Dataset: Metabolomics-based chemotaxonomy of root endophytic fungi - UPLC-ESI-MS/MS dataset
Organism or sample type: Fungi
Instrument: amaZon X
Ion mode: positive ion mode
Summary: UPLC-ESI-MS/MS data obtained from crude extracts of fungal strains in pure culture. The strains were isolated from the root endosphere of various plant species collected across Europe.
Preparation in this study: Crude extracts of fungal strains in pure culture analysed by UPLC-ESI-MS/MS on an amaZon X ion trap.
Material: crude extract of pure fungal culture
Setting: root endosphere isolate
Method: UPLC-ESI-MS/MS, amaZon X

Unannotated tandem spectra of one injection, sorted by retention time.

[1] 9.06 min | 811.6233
++++ (> 50 %):
417.1420
+++ (20–50 %):
415.1771 418.1353
++ (5–20 %):
373.1617 385.2772 416.1349 769.3250 791.2483 793.3576
+ (≤ 5 %):
367.2080 386.3181 396.2474 397.3317 419.1718 435.0225 467.2722 495.1739 513.0948 628.9947 682.9609 755.3400 766.2957 774.3181 776.3933 792.2678 794.2764

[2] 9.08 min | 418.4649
++++ (> 50 %):
184.0740 268.1125 269.1238
+++ (20–50 %):
197.0527 267.1314 373.2181 375.1617
++ (5–20 %):
185.0617 211.0752 270.1191 376.2295 399.1793
+ (≤ 5 %):
212.0921 361.1063 362.1951 374.1585

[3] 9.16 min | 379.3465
++++ (> 50 %):
361.1623
+++ (20–50 %):
275.1284 293.1141 362.1806
++ (5–20 %):
247.1419 276.1813 294.0931 305.1606 319.2055 333.2097 334.2021 337.1823 343.1865
+ (≤ 5 %):
157.0945 249.0620 257.1062 265.1287 271.1387 287.1453 315.2514 320.1979 332.2044 335.1951 338.1542 344.1764 351.0972 359.1663 360.1945

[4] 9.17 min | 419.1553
++++ (> 50 %):
184.0771 268.1248 373.1703 375.1762
+++ (20–50 %):
267.1215 269.0761 376.2434 403.1198
++ (5–20 %):
197.0480 210.0531 211.1009 231.0861 307.0822 359.2153 361.1658 362.1143 374.1465 382.2749 399.0311 400.1551 401.1890
+ (≤ 5 %):
161.1783 171.0411 185.0546 321.1406 322.0732 335.1780 364.2772

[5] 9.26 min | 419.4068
++++ (> 50 %):
375.1944
+++ (20–50 %):
267.1095 268.1221 373.2083 376.1551
++ (5–20 %):
184.0490 197.0843 211.0907 269.1287 374.2253 399.1691 400.2510 401.1999 403.1658
+ (≤ 5 %):
185.1312 270.1743 303.1470 361.1536 377.1498 402.1487

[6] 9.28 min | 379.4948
++++ (> 50 %):
361.1692
+++ (20–50 %):
275.1245 293.1282 362.1841
++ (5–20 %):
287.1526 294.1096 305.1469 319.1671 333.2078 343.1893 344.2396 351.1622
+ (≤ 5 %):
209.1430 221.1255 239.1291 243.1073 247.1031 257.0620 265.1241 267.1655 276.1263 288.1500 301.1417 334.2015 335.1940 337.1773 363.2186

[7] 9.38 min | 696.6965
++++ (> 50 %):
417.1576
+++ (20–50 %):
419.1341
++ (5–20 %):
373.2038 399.1880 418.1267 648.1724 681.1517
+ (≤ 5 %):
228.0101 302.0588 357.1327 372.0404 385.1910 400.2559 415.1451 416.0945 420.2362 473.2067 474.4280 576.2019 579.4287 608.2007 636.2312 664.1065 666.2161 667.0897 678.1775

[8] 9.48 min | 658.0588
++++ (> 50 %):
414.1271
+++ (20–50 %):
379.1873 415.1103
++ (5–20 %):
201.0349 209.1015 224.1018 245.1234 262.0375 275.1340 280.0641 295.1232 319.1788 321.1059 331.1776 333.1876 351.1407 377.1767 380.2029 582.2009 600.1615 601.2413 640.2369 641.1967
+ (≤ 5 %):
219.0696 248.0890 302.1262 336.0284 362.1015

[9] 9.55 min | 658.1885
++++ (> 50 %):
377.2059 379.1951 414.1262
+++ (20–50 %):
275.0724 331.2078 333.1724 359.1493 361.1685 378.1553 415.1376 600.2224 638.1802 640.2219 641.2423
++ (5–20 %):
224.0683 245.1190 247.1160 259.1125 293.1229 315.1771 317.2190 341.1132 351.2344 362.2010 380.1235 582.2134 622.1758 639.1839

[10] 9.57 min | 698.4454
++++ (> 50 %):
419.2215 452.1307
+++ (20–50 %):
441.1311 453.1544 454.1460 586.3328
++ (5–20 %):
268.0754 269.1554 302.0956 318.0182 375.1926 400.1394 401.1682 402.1712 417.1822 420.2123 421.1576 438.1645 442.1703 455.1255 475.2062 510.1217 640.1935 641.2307 660.1061 678.2394 679.2461 681.2734

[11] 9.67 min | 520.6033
++++ (> 50 %):
184.0220 502.2887
+++ (20–50 %):
503.2736
+ (≤ 5 %):
185.1018 504.2210

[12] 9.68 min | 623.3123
++++ (> 50 %):
423.1459 477.2205 495.1986 551.1727 569.1737
+++ (20–50 %):
369.1032
++ (5–20 %):
295.2250 370.0867 405.1298 424.2055 441.1404 478.1528 496.2527 552.1581 553.1710 570.1560
+ (≤ 5 %):
223.0643 351.0229 442.2002 478.3286 507.1556 571.2816 603.2824 604.1608 615.7431
